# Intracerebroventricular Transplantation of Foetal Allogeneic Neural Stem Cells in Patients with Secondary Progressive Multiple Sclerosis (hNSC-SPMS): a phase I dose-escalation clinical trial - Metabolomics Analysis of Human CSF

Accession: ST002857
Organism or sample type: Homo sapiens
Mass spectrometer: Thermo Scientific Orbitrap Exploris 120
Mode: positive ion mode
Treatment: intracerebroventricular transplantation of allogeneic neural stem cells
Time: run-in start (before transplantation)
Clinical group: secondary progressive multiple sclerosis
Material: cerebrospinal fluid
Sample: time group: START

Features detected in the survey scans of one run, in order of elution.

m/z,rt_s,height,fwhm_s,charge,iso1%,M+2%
885.645,237,8.5e4,3,-,-,-
147.984,237,8.2e4,5,-,-,-
631.193,237,7.8e4,10,-,-,-
92.504,237,5.9e4,5,-,-,-
112.520,237,3.7e5,4,-,-,-
94.547,237,7.8e4,9,-,-,-
786.101,237,1.0e5,3,-,-,-
702.214,237,9.4e4,6,-,-,-
133.975,237,7.7e4,6,-,-,-
338.342,237,6.9e4,30,-,-,-
575.106,237,1.4e5,16,-,-,-
955.121,237,1.3e5,3,-,-,-
955.548,237,1.1e5,4,-,-,-
114.517,237,8.6e4,12,-,-,-
707.170,237,6.7e4,8,-,-,-
247.943,237,5.9e4,10,-,-,-
167.986,237,5.7e4,2,-,-,-
129.979,237,5.1e4,4,-,-,-
90.977,238,6.2e4,6,-,-,-
890.380,238,1.2e5,5,-,-,-
786.808,238,1.0e5,3,-,-,-
98.016,238,6.9e4,6,-,-,-
954.190,238,1.1e5,3,-,-,-
101.012,238,6.3e4,5,-,-,-
103.956,238,5.7e4,9,-,-,-
113.517,238,2.3e5,10,-,-,-
123.955,238,4.6e4,3,-,-,-
636.149,239,5.7e4,5,-,-,-
103.009,239,5.6e4,2,-,-,-
835.043,239,5.1e4,2,-,-,-
577.103,239,4.8e4,4,-,-,-
891.713,239,1.5e5,2,-,-,-
94.003,239,7.3e4,15,-,-,-
785.747,239,6.9e4,2,-,-,-
271.917,239,5.6e4,5,-,-,-
155.987,239,5.5e4,3,-,-,-
132.035,239,5.0e4,2,-,-,-
834.857,240,1.1e5,4,-,-,-
91.009,240,6.2e4,9,-,-,-
102.553,240,5.0e4,11,-,-,-
261.465,240,4.1e4,2,-,-,-
139.018,240,3.7e4,4,-,-,-
199.029,240,1.4e5,15,-,-,-
539.146,240,6.5e4,20,-,-,-
359.029,240,3.9e4,2,-,-,-
221.994,240,4.2e4,10,-,-,-
890.512,240,4.0e4,3,-,-,-
165.994,240,3.9e4,3,-,-,-
611.186,240,3.8e4,1,-,-,-
119.029,241,9.4e4,4,-,-,-
743.208,241,4.5e4,2,-,-,-
166.991,241,4.5e4,8,-,-,-
117.024,241,5.4e4,5,-,-,-
161.970,241,3.9e4,2,-,-,-
834.918,241,8.2e4,2,-,-,-
890.445,241,6.2e4,3,-,-,-
296.538,241,5.2e4,4,-,-,-
221.035,241,4.7e4,12,-,-,-
247.468,241,4.6e4,2,-,-,-
249.957,241,4.6e4,3,-,-,-
155.975,241,4.5e4,16,-,-,-
742.151,241,4.4e4,2,-,-,-
102.010,242,9.4e4,16,-,-,-
99.515,242,4.5e4,3,-,-,-
102.128,242,9.9e4,26,-,-,-
835.731,242,4.0e4,2,-,-,-
224.992,242,4.0e4,8,-,-,-
145.035,242,2.6e5,29,-,-,-
191.001,242,4.8e4,5,-,-,-
82.022,243,5.3e4,14,-,-,-
954.264,243,4.4e4,2,-,-,-
120.026,243,4.4e4,11,-,-,-
93.004,243,1.7e5,17,-,-,-
92.504,243,4.1e4,9,-,-,-
704.212,243,3.8e4,15,-,-,-
112.520,243,2.0e5,3,-,-,-
557.173,243,6.8e4,24,-,-,-
96.961,243,4.8e4,2,-,-,-
343.248,243,4.0e4,14,-,-,-
159.006,244,4.4e4,6,-,-,-
597.135,244,4.0e4,5,-,-,-
101.010,244,4.1e4,4,-,-,-
340.285,244,3.7e4,30,-,-,-
101.012,245,5.7e4,5,-,-,-
304.891,245,4.8e4,18,-,-,-
174.957,245,4.0e4,8,-,-,-
142.962,245,3.8e4,5,-,-,-
147.971,245,6.6e4,3,-,-,-
200.991,246,4.5e4,6,-,-,-
74.531,246,3.8e4,2,-,-,-
430.089,246,4.4e4,12,-,-,-
129.066,246,3.9e4,2,-,-,-
217.998,246,4.5e4,17,-,-,-
112.520,247,1.3e5,2,-,-,-
103.009,247,5.1e4,7,-,-,-
298.246,247,3.7e4,8,-,-,-
197.992,249,4.9e4,15,-,-,-
201.984,249,4.5e4,17,-,-,-
112.520,250,1.2e5,5,-,-,-
173.989,250,6.4e4,15,-,-,-
